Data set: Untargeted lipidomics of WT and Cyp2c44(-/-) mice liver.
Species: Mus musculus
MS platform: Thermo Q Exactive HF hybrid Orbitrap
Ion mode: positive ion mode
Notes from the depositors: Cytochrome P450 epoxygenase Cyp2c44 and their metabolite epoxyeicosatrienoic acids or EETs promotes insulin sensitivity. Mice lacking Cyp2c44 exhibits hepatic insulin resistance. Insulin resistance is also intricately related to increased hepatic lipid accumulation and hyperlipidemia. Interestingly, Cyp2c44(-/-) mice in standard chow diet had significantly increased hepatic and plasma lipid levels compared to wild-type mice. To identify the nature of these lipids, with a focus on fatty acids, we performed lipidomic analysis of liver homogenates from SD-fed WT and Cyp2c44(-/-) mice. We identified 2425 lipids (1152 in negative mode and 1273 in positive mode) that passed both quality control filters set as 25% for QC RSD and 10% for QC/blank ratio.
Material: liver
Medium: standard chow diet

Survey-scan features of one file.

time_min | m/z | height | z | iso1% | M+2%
10.29 | 763.754 | 1.3e6 | - | - | -
10.31 | 219.700 | 4.4e6 | 2 | 19 | -
10.31 | 219.707 | 2.9e6 | - | - | -
10.31 | 219.951 | 2.7e6 | - | - | -
10.31 | 605.549 | 2.6e6 | 1 | 50 | -
10.31 | 804.783 | 2.6e6 | 1 | 60 | -
10.31 | 579.534 | 2.2e6 | - | - | -
10.31 | 219.958 | 1.9e6 | - | - | -
10.31 | 848.810 | 1.8e6 | 1 | 50 | -
10.31 | 830.800 | 1.5e6 | - | - | -
10.31 | 1502.388 | 1.4e6 | - | - | -
10.31 | 604.603 | 1.1e6 | - | - | -
10.32 | 778.766 | 6.3e6 | 1 | 50 | -
10.32 | 267.211 | 2.5e6 | 1 | 21 | -
10.32 | 1008.895 | 2.3e6 | 1 | 68 | -
10.32 | 822.791 | 1.3e6 | - | - | -
10.34 | 982.879 | 9.2e6 | 1 | 60 | -
10.34 | 944.864 | 8.8e6 | 1 | 58 | -
10.34 | 916.908 | 2.5e6 | 1 | 73 | -
10.34 | 970.879 | 1.7e6 | 1 | 61 | -
10.34 | 990.884 | 1.5e6 | 1 | 86 | -
10.36 | 914.856 | 7.6e6 | 1 | 63 | -
10.36 | 964.869 | 6.1e6 | 1 | 74 | -
10.36 | 1082.948 | 5.2e6 | 1 | 83 | 39
10.36 | 429.372 | 4.5e6 | 1 | 36 | -
10.36 | 589.555 | 2.4e6 | - | - | -
10.36 | 809.683 | 1.8e6 | 1 | 54 | -
10.36 | 845.796 | 1.3e6 | - | - | -
10.36 | 1279.183 | 1.1e6 | 1 | 115 | 56
10.36 | 1047.912 | 1.1e6 | 1 | 75 | -
10.37 | 866.819 | 9.7e6 | 1 | 65 | 25
10.37 | 563.540 | 5.5e6 | 1 | 46 | -
10.37 | 938.853 | 5.1e6 | 1 | 72 | -
10.37 | 940.869 | 4.3e6 | - | - | -
10.37 | 285.221 | 4.0e6 | 1 | 30 | -
10.37 | 694.651 | 1.5e6 | 1 | 61 | -
10.37 | 1034.912 | 1.2e6 | 1 | 63 | -
10.37 | 820.785 | 1.1e6 | - | - | -
10.38 | 1325.269 | 3.3e6 | - | - | -
10.38 | 537.523 | 2.8e6 | 1 | 45 | -
10.38 | 1488.409 | 1.9e6 | - | - | -
10.38 | 1332.312 | 1.8e6 | - | - | -
10.38 | 1309.246 | 1.3e6 | 1 | 93 | -
10.40 | 1557.446 | 2.3e6 | 1 | 95 | 65
10.40 | 674.673 | 1.4e6 | - | - | -
10.40 | 1303.200 | 1.2e6 | - | - | -
10.40 | 1026.997 | 1.0e6 | 1 | 82 | -
10.41 | 386.378 | 7.3e6 | 1 | 28 | -
10.41 | 941.873 | 2.8e6 | - | - | -
10.41 | 1019.956 | 2.8e6 | 1 | 74 | -
10.41 | 1276.190 | 2.7e6 | - | - | -
10.41 | 876.841 | 2.5e6 | 1 | 62 | -
10.41 | 243.211 | 2.1e6 | - | - | -
10.41 | 257.226 | 1.4e6 | - | - | -
10.41 | 259.242 | 1.3e6 | - | - | -
10.41 | 203.179 | 1.2e6 | - | - | -
10.41 | 287.273 | 1.1e6 | - | - | -
10.41 | 226.708 | 1.1e6 | - | - | -
10.43 | 850.825 | 4.5e6 | 1 | 66 | -
10.43 | 680.482 | 2.2e6 | 1 | 49 | -
10.43 | 972.895 | 2.2e6 | 1 | 73 | -
10.43 | 663.455 | 1.8e6 | 1 | 49 | -
10.43 | 338.342 | 1.2e6 | - | - | -
10.43 | 569.493 | 1.0e6 | - | - | -
10.44 | 806.798 | 7.4e6 | 1 | 57 | 16
10.44 | 942.886 | 6.6e6 | 1 | 69 | -
10.44 | 946.880 | 6.4e6 | 1 | 61 | -
10.44 | 419.315 | 2.5e6 | 1 | 29 | -
10.44 | 824.809 | 2.5e6 | 1 | 52 | -
10.44 | 832.814 | 2.2e6 | 1 | 59 | -
10.44 | 1010.909 | 1.6e6 | 1 | 74 | -
10.44 | 858.830 | 1.2e6 | 1 | 69 | -
10.44 | 391.284 | 1.2e6 | - | - | -
10.44 | 1283.230 | 1.1e6 | 1 | 72 | -
10.46 | 1127.062 | 4.3e6 | 1 | 82 | 37
10.46 | 992.902 | 2.6e6 | 1 | 62 | -
10.46 | 383.367 | 2.3e6 | - | - | -
10.46 | 1012.927 | 1.8e6 | 1 | 55 | -
10.46 | 1114.973 | 1.5e6 | 1 | 80 | 36
10.47 | 1098.942 | 4.1e6 | 1 | 72 | 35
10.47 | 591.571 | 3.5e6 | 1 | 48 | -
10.47 | 894.850 | 3.2e6 | 1 | 70 | 21
10.47 | 967.889 | 1.8e6 | - | - | -
10.47 | 1110.979 | 1.1e6 | 1 | 71 | -
10.49 | 565.556 | 4.0e6 | 1 | 40 | -
10.49 | 968.901 | 2.0e6 | 1 | 75 | -
10.51 | 904.873 | 2.4e6 | 1 | 62 | -
10.51 | 821.798 | 1.1e6 | - | - | -
10.52 | 878.857 | 4.5e6 | 1 | 60 | -
10.52 | 970.917 | 2.9e6 | 1 | 66 | -
10.54 | 974.911 | 1.9e6 | 1 | 77 | -
10.55 | 1323.264 | 5.3e6 | 1 | 97 | 43
10.55 | 852.841 | 3.1e6 | 1 | 64 | -
10.55 | 948.896 | 2.6e6 | 1 | 66 | 26
10.55 | 670.651 | 1.9e6 | - | - | -
10.55 | 421.346 | 1.8e6 | 1 | 35 | -
10.55 | 860.846 | 1.5e6 | 1 | 70 | -
10.57 | 1090.953 | 6.9e6 | 1 | 82 | -
10.57 | 834.830 | 3.1e6 | 1 | 62 | -
10.57 | 1014.943 | 1.6e6 | 1 | 75 | -
